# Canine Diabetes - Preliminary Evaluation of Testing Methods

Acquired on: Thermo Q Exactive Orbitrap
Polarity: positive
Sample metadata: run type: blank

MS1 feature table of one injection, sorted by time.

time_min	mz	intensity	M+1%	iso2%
8.01	177.099	1.0e5	-	-
8.01	200.174	7.7e4	-	-
8.02	199.094	9.0e4	-	-
8.02	88.076	3.1e5	-	-
8.02	82.019	9.8e4	-	-
8.03	83.517	1.5e5	-	-
8.05	79.018	3.3e5	-	-
8.06	83.517	1.8e5	-	-
8.06	149.023	3.8e5	11	-
8.06	167.033	1.7e5	-	-
8.06	164.534	1.1e5	-	-
8.07	144.020	1.1e5	-	-
8.07	112.520	7.2e4	-	-
8.09	99.014	2.1e5	-	-
8.09	83.517	1.6e5	-	-
8.10	520.332	1.6e5	23	-
8.11	91.504	7.1e4	-	-
8.12	90.507	1.4e5	-	-
8.12	73.532	1.2e5	-	-
8.13	211.169	9.8e4	-	-
8.13	330.203	9.4e4	-	-
8.14	90.550	7.0e4	-	-
8.14	83.517	1.7e5	-	-
8.16	79.018	3.0e5	-	-
8.18	102.007	2.5e5	-	-
8.18	88.076	3.0e5	-	-
8.19	82.022	4.4e5	-	-
8.19	90.507	1.7e5	-	-
8.19	83.517	1.6e5	-	-
8.20	82.022	5.0e5	-	-
8.20	427.185	1.0e5	-	-
8.20	90.507	1.5e5	-	-
8.20	156.081	1.2e5	-	-
8.20	564.358	1.0e5	31	-
8.21	73.532	1.0e5	-	-
8.22	83.517	1.7e5	-	-
8.23	210.110	8.8e4	-	-
8.23	90.550	7.1e4	-	-
8.23	188.128	3.1e5	12	-
8.23	170.117	2.8e5	-	-
8.23	83.517	1.6e5	-	-
8.24	120.056	1.2e5	-	-
8.26	83.517	1.8e5	-	-
8.26	79.018	2.4e5	-	-
8.26	73.532	1.1e5	-	-
8.26	82.022	4.7e5	-	-
8.27	74.096	2.6e5	-	-
8.28	203.138	1.0e5	-	-
8.30	90.008	7.2e4	-	-
8.30	79.018	2.6e5	-	-
8.30	83.517	1.9e5	-	-
8.31	84.064	3.1e5	-	-
8.31	74.096	2.5e5	-	-
8.31	82.022	5.1e5	-	-
8.32	77.999	1.3e5	-	-
8.33	79.018	2.9e5	-	-
8.33	231.122	9.5e4	-	-
8.33	82.019	9.5e4	-	-
8.35	95.044	2.1e5	-	-
8.35	137.132	1.9e5	12	-
8.37	73.532	1.3e5	-	-
8.37	151.111	1.5e5	-	-
8.38	209.114	4.0e5	-	-
8.38	194.115	5.8e5	11	-
8.38	150.127	2.9e5	15	-
8.38	163.045	1.2e5	-	-
8.38	335.223	6.9e4	-	-
8.39	156.081	9.8e4	-	-
8.39	168.109	1.8e5	19	-
8.39	73.532	1.1e5	-	-
8.39	170.096	1.0e5	-	-
8.40	185.023	5.2e5	-	-
8.40	84.064	4.5e5	-	-
8.40	74.096	3.2e5	-	-
8.40	79.018	2.7e5	-	-
8.40	235.093	1.5e5	-	-
8.40	112.037	7.8e4	-	-
8.40	120.044	7.6e4	-	-
8.40	99.014	2.1e5	-	-
8.41	187.096	7.2e4	-	-
8.42	273.166	5.0e5	13	-
8.42	251.185	3.6e5	15	-
8.42	199.095	7.2e4	-	-
8.43	172.133	3.0e5	-	-
8.43	82.022	4.5e5	-	-
8.43	79.018	2.9e5	-	-
8.44	133.065	2.6e5	-	-
8.44	83.517	2.0e5	-	-
8.44	153.578	2.2e5	17	-
8.44	270.100	7.4e4	-	-
8.45	142.070	8.1e4	-	-
8.45	207.159	4.0e5	-	-
8.45	224.185	1.1e5	-	-
8.47	95.044	2.1e5	-	-
8.47	90.548	7.9e4	-	-
8.47	79.018	2.6e5	-	-
8.48	397.175	6.7e4	-	-
8.49	88.076	3.2e5	-	-
8.49	131.107	8.3e4	-	-
8.49	229.141	4.4e5	12	-
